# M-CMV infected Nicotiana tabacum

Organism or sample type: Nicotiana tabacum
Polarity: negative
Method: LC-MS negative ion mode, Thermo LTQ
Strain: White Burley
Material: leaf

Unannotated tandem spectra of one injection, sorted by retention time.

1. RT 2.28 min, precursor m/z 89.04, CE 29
70.80	1
75.91	1
76.88	1
88.74	100

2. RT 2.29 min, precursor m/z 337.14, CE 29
115.78	2
154.80	1
162.83	7
172.93	100
174.07	5
218.25	1
219.06	3

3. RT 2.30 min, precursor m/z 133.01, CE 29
114.95	2
132.83	100

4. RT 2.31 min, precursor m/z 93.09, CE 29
62.04	1
92.74	100

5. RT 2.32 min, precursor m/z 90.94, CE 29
89.98	11
90.86	100

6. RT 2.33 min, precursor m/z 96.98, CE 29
52.76	3
96.71	100

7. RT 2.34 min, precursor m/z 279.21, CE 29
138.94	100
139.94	3
167.92	3
168.89	25
187.06	1
204.95	18
231.05	1
234.52	1
235.15	20
236.17	1
248.90	35
260.91	2

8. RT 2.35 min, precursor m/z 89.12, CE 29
74.88	1
77.04	1
88.78	100

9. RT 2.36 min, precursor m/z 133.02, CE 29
100.94	1
101.98	1
102.91	1
104.94	1
114.00	1
114.90	2
118.84	1
132.78	100

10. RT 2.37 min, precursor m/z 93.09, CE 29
62.02	1
65.03	1
89.97	1
92.75	100

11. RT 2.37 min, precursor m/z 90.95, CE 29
60.93	1
77.03	1
90.65	100

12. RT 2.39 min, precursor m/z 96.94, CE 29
52.70	4
96.69	100

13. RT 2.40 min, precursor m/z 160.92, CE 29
58.76	3
70.79	5
72.65	8
74.54	2
80.60	1
82.85	3
84.88	3
86.70	3
88.78	13
96.80	13
98.84	18
99.90	1
100.83	20
102.96	1
112.79	14
113.91	2
114.89	7
116.27	8
116.92	100
117.96	3
128.78	1
130.25	5
130.96	25
132.73	16
140.94	1
142.02	2
142.96	15
160.82	42

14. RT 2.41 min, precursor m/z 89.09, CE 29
74.74	1
88.74	100

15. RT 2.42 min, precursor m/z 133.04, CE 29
114.96	2
132.88	100

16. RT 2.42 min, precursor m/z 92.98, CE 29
61.99	1
73.88	1
92.75	100

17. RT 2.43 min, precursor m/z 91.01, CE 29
71.92	1
74.92	1
75.91	1
90.69	100

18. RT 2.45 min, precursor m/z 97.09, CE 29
52.78	4
96.71	100

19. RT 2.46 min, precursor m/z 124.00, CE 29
59.81	3
61.75	100
78.84	15
79.67	78
80.65	1
90.68	4
91.81	8
92.82	8
96.92	2
103.76	7
104.83	24
106.04	4
123.73	64

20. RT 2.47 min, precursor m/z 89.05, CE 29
75.92	1
88.77	100

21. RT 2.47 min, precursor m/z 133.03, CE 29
114.90	2
132.89	100

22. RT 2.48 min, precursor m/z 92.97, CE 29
59.99	1
64.91	1
71.91	1
72.92	1
73.96	1
92.79	100

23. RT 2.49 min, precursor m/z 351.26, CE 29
100.82	1
112.75	9
174.86	4
230.97	8
241.01	4
241.92	4
242.98	3
249.03	100
250.12	8
267.04	3
291.20	2
333.11	22
334.18	3

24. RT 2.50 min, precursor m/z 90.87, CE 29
70.89	1
88.86	1
90.79	100

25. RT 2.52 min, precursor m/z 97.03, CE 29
52.68	3
96.65	100

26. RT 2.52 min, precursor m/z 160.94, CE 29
58.84	4
70.83	3
72.85	9
82.88	3
84.88	3
86.74	2
87.70	1
88.68	13
96.84	12
98.77	3
100.70	18
102.81	2
112.74	16
113.98	4
114.85	9
116.85	100
117.91	3
124.88	4
128.96	3
129.84	5
130.91	42
132.06	3
132.80	25
142.24	3
142.86	12
146.77	2
147.73	2
160.98	24

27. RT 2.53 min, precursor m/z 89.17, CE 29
74.84	100

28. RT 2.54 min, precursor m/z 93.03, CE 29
92.00	4
92.82	100

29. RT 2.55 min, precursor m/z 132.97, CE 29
114.14	1
114.95	2
132.84	100

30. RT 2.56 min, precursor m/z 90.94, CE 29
70.98	1
71.90	1
72.88	1
75.88	1
90.75	100
